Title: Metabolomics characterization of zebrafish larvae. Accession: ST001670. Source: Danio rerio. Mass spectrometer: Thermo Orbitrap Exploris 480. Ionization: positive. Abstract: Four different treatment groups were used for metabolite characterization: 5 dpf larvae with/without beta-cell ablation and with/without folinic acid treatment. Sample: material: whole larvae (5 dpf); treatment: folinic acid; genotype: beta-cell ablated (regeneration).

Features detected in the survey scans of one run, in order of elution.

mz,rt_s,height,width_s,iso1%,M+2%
212.067,374,9.3e4,5,-,-
209.201,374,8.4e4,4,-,-
391.208,374,7.0e4,3,-,-
133.072,374,6.9e4,13,-,-
329.128,374,6.7e4,5,-,-
342.239,375,4.4e5,5,21,-
196.064,375,3.8e5,4,-,-
319.246,375,2.9e5,4,-,-
402.358,375,2.7e5,4,22,-
267.134,375,2.6e5,4,-,-
299.105,375,2.5e5,4,-,-
166.086,375,1.8e5,10,-,-
459.130,375,1.6e5,3,-,-
443.287,375,1.5e5,5,-,-
316.223,375,1.4e5,5,-,-
542.355,375,9.6e4,4,-,-
241.079,375,9.4e4,4,-,-
428.374,375,8.8e4,3,-,-
201.087,375,7.5e4,3,-,-
404.266,375,6.8e4,4,-,-
223.108,376,4.9e5,4,-,-
252.123,376,3.1e5,10,-,-
362.287,376,2.4e5,5,-,-
168.072,376,1.8e5,5,-,-
261.154,376,1.5e5,4,-,-
280.129,376,1.4e5,5,-,-
350.260,376,1.1e5,4,-,-
373.245,376,1.0e5,5,-,-
275.143,376,9.9e4,5,-,-
200.092,376,9.7e4,3,-,-
345.138,376,9.6e4,4,-,-
318.242,376,7.5e4,3,-,-
431.105,376,7.2e4,3,-,-
281.150,376,7.0e5,4,14,-
351.337,376,5.3e5,3,30,-
476.251,376,2.7e5,4,23,-
226.098,376,2.4e5,4,-,-
252.073,376,2.3e5,5,-,-
332.218,376,2.2e5,5,-,-
288.192,376,2.1e5,7,-,-
236.139,376,1.9e5,3,-,-
397.129,376,1.9e5,5,-,-
286.311,376,1.3e5,5,-,-
257.035,376,9.6e4,4,-,-
452.351,376,9.4e4,5,-,-
225.090,376,8.5e4,3,-,-
320.144,376,8.3e4,3,-,-
387.260,377,5.3e5,4,18,-
253.118,377,4.7e5,8,15,-
274.274,377,3.4e5,7,18,-
183.186,377,3.3e5,3,-,-
263.139,377,2.3e5,5,-,-
459.282,377,1.5e5,5,-,-
275.160,377,1.1e5,4,-,-
439.292,377,1.0e5,4,-,-
267.153,377,1.0e5,6,-,-
426.406,377,8.9e4,3,-,-
430.389,377,8.6e4,4,-,-
452.421,377,7.9e4,3,-,-
409.242,377,7.2e4,4,-,-
229.182,378,3.8e5,4,-,-
272.186,378,2.5e5,3,-,-
318.202,378,1.7e5,5,-,-
221.096,378,1.1e5,5,-,-
335.240,378,8.3e4,4,-,-
304.187,378,7.3e4,8,-,-
155.054,378,6.9e4,5,-,-
294.145,378,3.3e5,4,-,-
341.353,378,9.9e4,5,-,-
410.129,378,9.9e4,15,-,-
361.139,378,7.4e4,4,-,-
213.115,379,3.7e5,3,13,-
112.051,379,3.5e5,13,-,-
328.223,379,3.3e5,5,-,-
251.106,379,1.2e5,3,-,-
199.144,379,8.3e4,4,-,-
202.038,379,7.4e4,3,-,-
297.081,379,6.9e4,37,-,-
188.128,380,3.3e5,12,-,-
355.369,380,3.0e5,4,30,-
274.101,380,2.3e5,4,-,-
292.129,380,1.7e5,5,-,-
296.158,380,1.7e5,3,-,-
252.109,380,1.2e5,27,-,-
208.064,380,1.0e5,7,-,-
272.122,380,8.5e4,11,-,-
346.055,380,8.0e4,17,-,-
306.049,380,7.3e4,14,-,-
385.245,380,6.9e4,5,-,-
411.131,380,6.9e4,6,-,-
389.149,380,3.7e5,5,13,-
363.166,380,3.5e5,5,27,-
829.555,380,3.0e5,13,-,-
314.208,380,2.7e5,5,-,-
403.198,380,2.4e5,5,27,-
546.488,380,2.2e5,8,30,-
315.128,380,2.1e5,3,20,-
337.143,380,1.6e5,22,-,-
245.177,380,1.4e5,10,-,-
347.268,380,1.1e5,12,-,-
290.171,380,9.7e4,12,-,-
230.059,380,8.2e4,4,-,-
231.116,380,7.0e4,3,-,-
260.222,380,6.8e4,22,-,-
111.055,381,6.8e5,31,6,-
174.185,381,4.1e5,3,-,-
280.129,381,1.6e5,5,-,-
238.107,381,1.1e5,14,-,-
305.113,381,9.1e4,4,-,-
304.212,382,8.8e4,9,-,-
152.047,382,6.9e4,7,-,-
118.086,382,6.9e5,3,-,-
245.092,382,2.7e5,4,-,-
136.062,382,2.6e5,37,-,-
283.129,382,1.2e5,4,-,-
307.096,382,1.0e5,5,-,-
305.202,382,7.5e4,5,-,-
364.142,382,7.1e4,26,-,-
258.124,383,4.4e5,3,14,-
229.111,383,4.0e5,3,-,-
276.070,383,2.6e5,8,-,-
156.636,383,2.3e5,5,23,-
345.192,383,1.6e5,3,-,-
227.070,383,1.4e5,10,-,-
204.054,383,7.7e4,9,-,-
186.043,383,7.1e4,10,-,-
243.047,383,6.9e4,12,-,-
429.271,384,2.0e5,7,-,-
167.011,384,1.6e5,10,-,-
202.021,384,1.6e5,10,-,-
312.265,384,1.2e5,5,-,-
429.100,384,9.7e4,9,-,-
504.171,384,9.7e4,5,-,-
359.229,384,9.6e4,6,-,-
285.156,384,8.9e4,10,-,-
247.094,384,3.6e5,21,-,-
156.151,384,2.5e5,3,-,-
237.123,384,2.1e5,4,-,-
328.134,384,1.8e5,5,-,-
162.046,384,1.5e5,5,-,-
321.086,384,9.4e4,5,-,-
227.064,385,1.3e5,6,-,-
306.152,385,1.2e5,5,-,-
288.142,385,1.1e5,6,-,-
86.096,385,9.0e4,7,-,-
304.082,385,7.0e4,3,-,-
214.163,386,2.7e5,5,-,-
302.196,386,1.4e5,7,-,-
404.145,386,1.0e5,5,-,-
274.055,387,2.0e5,6,-,-
247.167,387,1.1e5,42,-,-
209.104,387,1.0e5,10,-,-
153.139,387,8.4e4,4,-,-
125.071,387,7.7e4,24,-,-
159.028,387,6.9e4,15,-,-
130.050,387,6.9e4,7,-,-
234.062,388,1.9e5,7,-,-
206.067,388,1.4e5,6,-,-
159.146,388,1.1e5,3,-,-
227.043,388,9.0e4,6,-,-
302.150,389,4.7e5,16,21,-
220.087,389,4.5e5,7,-,-
198.105,389,4.4e5,6,-,-
300.075,389,2.9e5,6,-,-
307.044,389,2.8e5,6,11,-
312.061,389,2.8e5,6,-,-
305.092,389,2.4e5,6,-,-
246.145,389,1.7e5,9,-,-
186.058,389,9.4e4,30,-,-
321.066,389,8.8e4,5,-,-
273.102,389,8.3e4,7,-,-
234.145,389,7.4e4,7,-,-
400.118,389,7.0e4,9,-,-
282.107,389,6.8e4,6,-,-
244.108,389,4.7e5,4,15,-
300.116,389,1.2e5,5,-,-
316.049,389,1.1e5,5,-,-
129.066,389,8.5e4,27,-,-
172.061,389,7.8e4,8,-,-
367.143,389,7.2e4,6,-,-
262.201,389,7.0e4,41,-,-
348.104,390,6.3e5,5,14,-
278.093,390,3.3e5,8,-,-
283.110,390,2.5e5,8,-,-
187.108,390,1.4e5,4,-,-
145.047,390,1.3e5,8,-,-
268.089,390,7.5e4,7,-,-
210.103,390,6.7e4,4,-,-
303.131,390,6.6e4,5,-,-
149.628,391,1.6e5,5,-,-
447.136,391,1.4e5,5,-,-
442.120,391,1.3e5,6,-,-
298.249,391,1.2e5,5,-,-
244.129,391,1.2e5,9,-,-
314.161,391,3.1e5,4,16,-
420.138,391,1.0e5,5,-,-
425.155,391,7.9e4,5,-,-
192.159,391,6.9e4,4,-,-
152.067,391,6.9e4,6,-,-
102.128,392,8.7e4,5,-,-
